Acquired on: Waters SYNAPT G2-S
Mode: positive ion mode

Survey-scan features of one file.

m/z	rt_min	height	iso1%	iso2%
281.050	0.11	8.2e2	-	-
223.063	0.11	3.5e2	-	-
219.174	0.21	6.5e2	-	-
271.262	0.21	4.6e2	-	-
142.984	0.34	3.6e2	-	-
281.051	0.41	5.8e2	-	-
281.051	0.68	7.6e2	-	-
133.065	0.68	4.4e2	-	-
168.925	0.72	1.6e3	-	-
214.930	0.72	1.2e3	11	-
191.941	0.72	1.1e3	15	15
186.936	0.72	8.8e2	-	-
219.936	0.72	6.4e2	-	-
317.048	0.72	5.9e2	32	-
182.941	0.72	5.6e2	-	-
210.935	0.72	4.8e2	-	-
197.920	0.72	3.6e2	-	-
246.862	0.73	2.3e4	8	13
113.963	0.73	5.6e3	6	4
264.872	0.73	5.1e3	-	-
218.867	0.73	4.8e3	11	19
196.920	0.73	3.4e3	-	-
318.792	0.73	3.1e3	-	-
141.959	0.73	2.8e3	7	-
131.974	0.73	2.8e3	-	-
172.862	0.73	2.7e3	-	-
244.867	0.73	2.5e3	-	-
254.856	0.73	2.4e3	-	-
236.878	0.73	2.2e3	-	-
190.872	0.73	2.2e3	-	-
245.865	0.73	2.0e3	-	-
230.890	0.73	1.9e3	-	-
208.884	0.73	1.7e3	-	-
116.972	0.73	1.7e3	-	-
178.909	0.73	1.6e3	9	12
256.854	0.73	1.6e3	23	-
278.834	0.73	1.4e3	-	-
296.844	0.73	1.4e3	18	44
282.883	0.73	1.4e3	-	-
159.969	0.73	1.3e3	-	-
202.873	0.73	1.3e3	-	-
250.858	0.73	1.2e3	-	-
254.889	0.73	1.1e3	-	-
266.873	0.73	1.0e3	-	-
201.865	0.73	9.8e2	-	-
226.893	0.73	8.8e2	-	-
316.796	0.73	8.7e2	-	-
180.888	0.73	8.2e2	-	-
118.943	0.73	8.1e2	-	-
150.914	0.73	7.4e2	-	-
118.968	0.73	7.3e2	-	-
132.959	0.73	7.1e2	-	-
262.878	0.73	6.9e2	-	-
248.900	0.73	6.7e2	-	-
272.867	0.73	6.3e2	-	-
314.855	0.73	6.3e2	-	-
192.961	0.73	6.2e2	-	-
108.958	0.73	6.2e2	-	-
263.876	0.73	6.0e2	-	-
216.872	0.73	5.5e2	-	-
206.916	0.73	5.2e2	-	-
274.863	0.73	4.9e2	-	-
302.819	0.73	4.8e2	-	-
232.885	0.73	4.6e2	-	-
234.882	0.73	4.6e2	-	-
104.963	0.73	4.4e2	-	-
224.927	0.73	4.3e2	-	-
317.796	0.73	4.3e2	-	-
162.878	0.73	4.2e2	-	-
139.988	0.73	4.2e2	-	-
209.951	0.73	4.1e2	-	-
150.969	0.73	4.0e2	-	-
280.834	0.73	3.9e2	-	-
122.974	0.73	3.9e2	-	-
170.924	0.73	3.9e2	-	-
214.913	0.73	3.7e2	-	-
202.894	0.73	3.6e2	-	-
100.932	0.73	3.5e2	-	-
111.968	0.73	3.5e2	-	-
198.919	0.73	3.5e2	-	-
100.957	0.75	4.9e2	-	-
144.867	0.75	4.8e2	-	-
136.953	0.75	4.3e2	-	-
316.856	0.75	4.1e2	-	-
140.961	0.75	4.1e2	-	-
149.953	0.75	3.6e2	-	-
299.061	0.78	3.9e2	-	-
272.878	0.80	4.3e2	-	-
254.868	0.80	3.7e2	-	-
140.068	0.81	1.4e3	-	-
302.078	0.81	5.4e2	-	-
257.147	0.85	5.6e2	-	-
164.128	0.85	5.0e2	-	-
271.263	0.88	4.0e2	-	-
252.143	0.96	3.4e2	-	-
281.050	0.98	7.8e2	-	-
131.930	1.03	6.8e2	-	-
186.891	1.03	5.2e2	-	-
204.901	1.03	3.7e2	-	-
246.903	1.11	3.6e2	-	-
246.861	1.12	4.4e2	-	-
281.050	1.17	5.9e2	-	-
156.974	1.32	3.6e2	-	-
200.980	1.68	3.9e2	-	-
219.174	1.74	5.0e2	-	-
209.164	1.99	3.9e2	-	-
246.861	1.99	3.8e2	-	-
156.042	2.00	2.2e3	-	-
281.051	2.04	6.6e2	-	-
170.963	2.36	8.4e2	-	-
178.909	2.57	1.1e3	-	-
194.953	2.57	3.9e2	-	-
250.161	2.79	3.7e2	-	-
195.923	2.85	4.6e2	-	-
186.965	2.98	3.7e2	-	-
246.902	3.00	3.5e2	-	-
140.068	3.08	1.3e3	-	-
192.962	3.10	3.5e2	-	-
142.984	3.10	3.4e2	-	-
130.159	3.39	3.6e2	-	-
198.985	3.71	5.1e2	-	-
185.116	3.94	3.7e2	-	-
182.940	4.17	4.5e2	-	-
173.078	4.30	7.6e2	10	-
180.947	4.32	4.9e2	-	-
230.890	4.53	4.2e2	-	-
250.160	4.55	4.1e2	-	-
170.990	4.74	4.0e2	-	-
174.985	4.90	4.2e2	-	-
184.958	5.03	3.6e2	-	-
150.112	5.28	4.0e2	-	-
190.995	5.33	3.5e2	-	-
188.988	5.51	1.0e3	-	-
257.147	5.51	6.1e2	-	-
170.977	5.54	7.7e2	-	-
192.961	5.74	3.6e2	-	-
224.128	5.77	1.3e3	-	-
429.239	5.82	4.0e2	-	-
134.942	5.96	1.6e3	-	-
174.972	6.11	8.4e2	-	-
248.967	6.26	3.8e2	-	-
152.953	6.27	1.2e3	-	-
250.160	6.52	3.8e2	-	-
185.115	6.62	3.6e2	-	-
189.000	6.66	4.9e2	-	-
299.061	6.84	3.9e2	-	-
170.097	6.94	8.0e2	-	-
281.051	6.94	7.6e2	-	-
299.061	6.94	3.5e2	-	-
281.050	7.04	7.2e2	-	-
281.050	7.32	8.5e2	-	-
299.060	7.32	4.2e2	-	-
281.051	7.40	9.4e2	-	-
184.969	7.46	7.3e2	-	-
156.962	7.54	6.0e2	-	-
281.049	7.59	9.8e2	23	-
299.294	7.59	3.5e2	-	-
170.096	7.67	7.0e2	-	-
133.065	7.67	5.3e2	-	-
281.050	7.77	1.5e3	-	-
170.096	7.77	1.0e3	-	-
159.116	7.77	8.0e2	-	-
271.262	7.77	7.5e2	-	-
223.063	7.77	5.4e2	-	-
271.262	7.87	7.8e2	-	-
219.056	7.87	6.5e2	-	-
133.065	7.87	6.5e2	-	-
281.099	7.87	6.4e2	-	-
355.069	7.87	5.6e2	-	-
285.279	7.87	4.1e2	-	-
177.127	7.89	3.2e3	15	-
161.095	7.89	3.0e3	14	-
281.050	7.89	1.9e3	28	23
149.023	7.89	1.4e3	-	-
179.106	7.89	1.4e3	-	-
250.118	7.89	1.3e3	-	-
219.174	7.89	1.3e3	26	-
170.096	7.89	1.2e3	-	-
163.075	7.89	8.2e2	-	-
299.061	7.89	8.2e2	-	-
223.063	7.89	7.7e2	-	-
159.116	7.89	7.3e2	-	-
299.294	7.89	5.3e2	-	-
297.081	7.89	5.0e2	-	-
161.133	7.89	4.3e2	-	-
293.108	7.89	4.2e2	-	-
257.247	7.89	3.6e2	-	-
113.963	7.92	9.7e2	-	-
186.935	7.94	6.1e2	-	-
136.931	7.94	3.4e2	-	-
282.052	7.97	4.5e2	-	-
118.086	8.02	8.0e2	-	-
131.974	8.02	6.5e2	-	-
161.096	8.05	2.9e3	-	-
281.050	8.05	2.0e3	26	-
250.118	8.05	1.6e3	15	-
219.173	8.05	1.1e3	-	-
271.262	8.05	7.0e2	-	-
179.107	8.07	1.9e3	-	-
149.023	8.07	1.5e3	-	-
